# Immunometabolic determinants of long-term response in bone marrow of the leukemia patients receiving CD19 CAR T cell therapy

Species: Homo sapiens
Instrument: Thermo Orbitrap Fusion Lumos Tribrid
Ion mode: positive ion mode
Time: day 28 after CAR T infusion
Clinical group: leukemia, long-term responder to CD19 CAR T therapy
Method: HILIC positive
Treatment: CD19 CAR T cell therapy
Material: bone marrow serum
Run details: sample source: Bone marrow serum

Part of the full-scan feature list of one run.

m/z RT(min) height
269.0994 0.05 9.7e6
278.1387 0.06 2.9e6
226.1803 0.06 2.6e6
125.1073 0.16 2.9e6
532.2512 0.35 2.2e6
210.9931 0.47 4.1e6
265.1627 0.48 1.1e7
252.0197 0.48 8.1e6
122.0964 0.62 5.6e6
125.1073 0.68 3.3e6
83.0603 0.69 2.0e6
264.1595 0.80 6.6e7
475.2969 0.84 4.7e6
223.0748 0.85 4.3e6
206.0481 0.85 3.6e6
663.4534 0.88 8.3e6
680.4797 0.88 2.4e6
489.3126 0.89 3.3e6
371.1011 0.89 3.2e6
430.3794 0.90 2.3e7
429.3726 0.90 1.9e7
446.3991 0.90 1.9e7
428.3886 0.90 6.5e6
447.3829 0.90 2.4e6
324.3262 0.91 4.1e6
399.2506 0.91 3.5e6
445.3676 0.91 2.6e6
566.4103 0.91 2.3e6
430.2434 0.92 5.7e6
427.3571 0.92 2.6e6
568.4269 0.93 6.2e6
369.3514 0.93 4.9e6
338.3419 0.93 3.3e6
331.2633 0.93 2.2e6
440.3584 0.94 3.8e6
498.4002 0.94 2.5e6
376.2595 0.95 7.9e7
393.2862 0.95 4.0e7
542.4265 0.95 6.8e6
122.0964 0.95 6.5e6
401.3415 0.95 3.2e6
600.4683 0.95 2.7e6
271.2058 0.95 2.1e6
359.3157 0.96 3.7e7
341.3051 0.96 3.6e7
376.3421 0.96 1.9e7
426.3429 0.96 1.5e7
484.3845 0.96 1.3e7
586.4528 0.96 1.1e7
312.1597 0.96 4.3e6
644.4946 0.96 4.0e6
267.2684 0.96 3.8e6
368.3007 0.96 3.3e6
513.3869 0.96 2.8e6
746.5624 0.96 2.8e6
396.2954 0.96 2.0e6
454.3380 0.96 2.0e6
470.3687 0.97 3.1e7
528.4107 0.97 2.1e7
630.4787 0.97 1.4e7
357.3000 0.97 7.1e6
688.5202 0.97 5.9e6
265.2526 0.97 5.5e6
339.2894 0.97 5.3e6
374.3266 0.97 4.3e6
790.5881 0.97 3.3e6
484.3661 0.97 2.9e6
286.1439 0.98 5.0e7
313.2739 0.98 2.4e7
331.2844 0.98 2.3e7
412.3271 0.98 2.1e7
572.4367 0.98 2.1e7
674.5046 0.98 1.1e7
348.3108 0.98 9.6e6
732.5463 0.98 6.9e6
506.3793 0.98 6.8e6
354.2851 0.98 5.7e6
535.4002 0.98 3.9e6
466.4254 0.98 3.4e6
455.3452 0.98 2.9e6
440.3232 0.98 2.3e6
355.2843 0.99 7.1e7
514.3948 0.99 2.7e7
456.3531 0.99 2.7e7
616.4630 0.99 1.9e7
390.3214 0.99 1.5e7
477.3584 0.99 1.5e7
373.2948 0.99 1.4e7
557.4131 0.99 8.1e6
776.5725 0.99 6.8e6
326.3055 0.99 5.7e6
353.2682 0.99 3.7e6
608.9493 0.99 2.8e6
134.0600 0.99 2.3e6
425.3991 0.99 2.0e6
299.1392 1.00 8.1e7
585.2699 1.00 3.1e7
499.3717 1.00 3.0e7
558.4209 1.00 2.3e7
550.4058 1.00 2.2e7
398.3113 1.00 2.0e7
584.2628 1.00 1.8e7
283.1078 1.00 1.6e7
528.3924 1.00 1.4e7
660.4891 1.00 1.3e7
448.3377 1.00 1.1e7
579.4267 1.00 1.1e7
718.5308 1.00 1.0e7
561.4870 1.00 7.4e6
181.1587 1.00 6.3e6
581.2398 1.00 5.0e6
461.8377 1.00 4.5e6
327.2535 1.00 3.0e6
255.2318 1.00 2.6e6
542.3910 1.00 2.4e6
315.1339 1.00 2.0e6
415.2117 1.01 8.8e7
432.2381 1.01 3.5e7
521.3846 1.01 3.3e7
572.4184 1.01 2.7e7
470.3505 1.01 2.6e7
500.3787 1.01 2.1e7
602.4470 1.01 1.7e7
601.4399 1.01 1.5e7
441.3297 1.01 1.4e7
559.4718 1.01 1.4e7
119.0855 1.01 1.3e7
762.5567 1.01 7.7e6
199.1693 1.01 7.4e6
533.4566 1.01 5.8e6
340.2693 1.01 5.6e6
551.4670 1.01 4.8e6
387.1627 1.01 4.1e6
163.1481 1.01 4.0e6
484.3497 1.01 3.9e6
594.5084 1.01 3.8e6
107.0855 1.01 2.2e6
240.1807 1.02 5.5e7
514.3767 1.02 4.8e7
281.2475 1.02 4.6e7
492.3638 1.02 4.3e7
543.3977 1.02 4.0e7
463.3428 1.02 3.9e7
299.2583 1.02 3.5e7
594.4317 1.02 2.6e7
442.3372 1.02 2.2e7
263.2370 1.02 2.1e7
575.4669 1.02 2.0e7
623.4527 1.02 1.6e7
253.2526 1.02 1.1e7
645.4659 1.02 1.1e7
557.4559 1.02 1.0e7
704.5148 1.02 8.8e6
277.2163 1.02 5.7e6
579.4973 1.02 5.7e6
403.3572 1.02 5.5e6
91.0542 1.02 5.5e6
295.2270 1.02 5.4e6
118.0651 1.02 5.0e6
592.4934 1.02 4.4e6
545.4089 1.02 4.3e6
228.1959 1.02 4.3e6
674.9881 1.02 4.3e6
455.3297 1.02 3.1e6
389.3417 1.02 2.5e6
161.1324 1.02 2.3e6
105.0698 1.02 2.2e6
179.1432 1.02 2.2e6
701.3365 1.03 7.3e7
279.2319 1.03 5.2e7
536.3898 1.03 4.9e7
485.3558 1.03 4.5e7
507.3688 1.03 4.5e7
587.4239 1.03 4.2e7
565.4106 1.03 3.6e7
456.3351 1.03 2.9e7
577.4823 1.03 1.8e7
297.2426 1.03 1.7e7
384.2955 1.03 1.5e7
646.4719 1.03 1.2e7
612.5191 1.03 7.8e6
245.2264 1.03 7.1e6
435.3469 1.03 6.9e6
405.3727 1.03 6.8e6
748.5407 1.03 6.1e6
391.3571 1.03 5.0e6
95.0855 1.03 5.0e6
261.2213 1.03 3.3e6
81.0698 1.03 2.7e6
109.1011 1.03 2.6e6
528.3748 1.03 2.4e6
477.3420 1.03 2.2e6
467.3727 1.03 2.1e6
223.1694 1.03 2.1e6
428.3217 1.04 1.7e7
472.3476 1.04 7.7e6
521.4203 1.04 2.9e6
178.2899 1.05 9.0e6
758.5690 1.06 1.1e8
786.5992 1.06 3.1e7
782.5687 1.06 2.9e7
784.5837 1.06 2.8e7
756.5534 1.06 5.0e6
732.5544 1.06 3.2e6
768.5896 1.06 2.7e6
184.0735 1.06 2.5e6
239.1044 1.07 2.5e6
235.1809 1.07 8.3e9
86.0963 1.07 1.2e8
178.2878 1.07 5.3e6
231.3537 1.07 2.5e6
234.6862 1.07 2.2e6
257.1623 1.08 5.1e6
469.3542 1.08 3.1e6
235.6776 1.08 2.2e6
75.0440 1.09 5.5e6
74.0599 1.09 5.2e6
703.5738 1.10 5.8e6
701.5585 1.10 4.1e6
675.5426 1.11 2.5e6
125.1073 1.11 2.2e6
178.2896 1.13 2.2e6
426.3577 1.14 9.5e6
178.2874 1.14 4.5e6
126.0914 1.15 9.9e7
400.3419 1.15 4.5e6
424.3420 1.15 3.9e6
704.5775 1.15 2.9e6
235.1756 1.16 4.6e7
263.1502 1.17 2.8e6
342.2484 1.17 2.0e6
524.3707 1.18 2.4e7
386.2747 1.18 2.4e6
522.3550 1.19 7.7e6
496.3395 1.20 1.0e7
520.3392 1.20 3.3e6
74.0600 1.21 7.8e6
178.2905 1.22 2.3e6
98.0964 1.23 5.1e6
83.0603 1.23 2.2e6
127.0946 1.27 1.7e7
122.0964 1.27 6.6e6
86.0964 1.27 6.6e6
98.0964 1.27 6.3e6
299.1392 1.29 3.7e7
585.2700 1.30 1.8e7
584.2626 1.30 5.0e6
283.1077 1.30 4.5e6
137.0709 1.30 3.1e6
245.2264 1.33 2.1e6
296.0701 1.34 8.7e6
575.4667 1.34 6.0e6
595.4928 1.34 5.8e6
612.5191 1.34 3.9e6
559.4716 1.34 3.8e6
435.3468 1.34 3.7e6
253.2526 1.34 3.1e6
557.4562 1.34 2.7e6
317.2687 1.34 2.3e6
279.2319 1.35 2.8e7
281.2475 1.35 1.5e7
299.2582 1.35 1.0e7
263.2370 1.35 6.6e6
469.3884 1.35 6.1e6
91.0542 1.35 2.8e6
95.0855 1.35 2.6e6
579.4963 1.35 2.5e6
614.5344 1.35 2.0e6
297.2426 1.36 6.8e6
315.2530 1.36 2.4e6
118.0651 1.36 2.4e6
251.2006 1.36 2.0e6
593.4771 1.37 3.6e6
277.2162 1.37 3.5e6
386.2749 1.37 2.2e6
577.4822 1.38 1.4e7
405.3727 1.38 3.6e6
576.4702 1.38 2.3e6
403.3570 1.38 2.2e6
122.0964 1.39 7.5e6
391.3570 1.39 2.6e6
521.4198 1.40 8.5e6
430.3010 1.40 3.2e6
184.0605 1.42 3.5e6
328.2331 1.42 3.0e6
474.3271 1.42 2.8e6
519.4041 1.42 2.1e6
83.0603 1.43 2.6e6
300.1014 1.43 2.5e7
127.0949 1.43 1.5e7
372.2591 1.43 4.9e6
285.1235 1.43 2.6e6
175.0866 1.44 5.0e6
416.2856 1.44 3.0e6
253.1646 1.44 2.2e6
98.0964 1.45 1.2e7
126.0913 1.46 4.6e8
171.1128 1.46 1.2e8
154.0863 1.46 9.9e7
340.0721 1.46 3.3e6
193.0948 1.46 3.3e6
83.0603 1.47 2.0e6
74.0964 1.48 2.1e6
100.0757 1.49 3.5e6
125.1074 1.50 5.9e6
195.1226 1.54 2.0e6
181.0721 1.59 6.3e6
145.0760 1.59 3.8e6
123.0552 1.60 1.3e7
83.0603 1.61 2.2e6
74.0964 1.62 2.0e6
83.0603 1.64 2.4e6
125.1073 1.65 3.7e6
218.0925 1.66 8.5e6
185.1285 1.68 3.7e6
74.0964 1.70 2.2e6
126.0913 1.72 4.8e6
122.0964 1.76 4.9e6
207.1492 1.76 4.8e6
126.0913 1.76 4.4e6
130.0651 1.76 2.2e6
532.2514 1.80 2.2e6
291.1454 1.81 5.7e7
83.0603 1.82 2.0e6
122.0964 1.83 4.9e6
269.0995 1.84 2.9e6
210.9931 1.85 2.7e6
130.0651 1.90 2.5e6
124.0869 1.90 2.3e6
122.0964 1.95 5.2e6
130.0651 1.95 2.4e6
221.0922 1.96 8.5e6
153.0659 1.96 7.9e6
74.0964 2.05 2.0e6
125.1073 2.09 2.7e6
122.0964 2.10 5.4e6
74.0964 2.16 2.4e6
384.1329 2.17 2.4e6
125.1073 2.20 2.9e6
122.0964 2.21 4.9e6
74.0964 2.21 2.3e6
385.1670 2.22 2.5e6
362.1167 2.23 2.2e6
318.1613 2.28 2.4e7
261.1034 2.28 3.7e6
122.0964 2.29 5.3e6
362.1512 2.30 8.4e8
362.1304 2.34 5.3e6
125.1073 2.34 2.8e6
124.0869 2.37 5.9e6
218.0925 2.38 1.8e7
145.0760 2.38 5.7e6
360.1361 2.38 2.1e6
74.0964 2.41 2.4e6
219.0959 2.41 2.0e6
125.1073 2.51 3.0e6
74.0964 2.51 2.7e6
264.1595 2.53 5.7e7
122.0964 2.53 5.2e6
83.0603 2.54 2.2e6
167.0563 2.56 2.1e6
83.0603 2.66 2.1e6
122.0964 2.70 5.2e6
83.0603 2.74 2.1e6
794.6050 2.80 2.1e6
107.0491 2.84 2.3e6
74.0964 2.85 2.8e6
122.0964 2.90 5.6e6
102.1277 2.93 2.1e6
782.5690 2.97 1.6e7
74.0964 2.97 2.9e6
125.1073 2.98 2.5e6
102.1277 3.04 2.1e6
788.6099 3.05 3.4e6
74.0964 3.06 3.1e6
786.5995 3.08 2.0e7
784.5840 3.09 1.8e7
125.1073 3.09 2.5e6
761.5867 3.15 9.0e6
760.5820 3.18 2.3e7
122.0964 3.18 6.1e6
74.0964 3.19 3.3e6
184.0734 3.20 2.3e6
756.5537 3.21 2.6e6
84.2853 3.21 2.1e6
758.5692 3.22 7.1e7
102.1277 3.23 2.4e6
122.0964 3.26 5.5e6
83.0603 3.27 2.1e6
125.1073 3.31 2.8e6
83.0603 3.32 2.1e6
732.5536 3.33 3.0e6
102.1277 3.36 2.5e6
399.2507 3.36 2.1e6
74.0964 3.39 3.6e6
83.0603 3.43 2.1e6
269.0994 3.54 3.2e6
122.0964 3.55 4.9e6
74.0964 3.56 4.0e6
151.0614 3.58 2.5e6
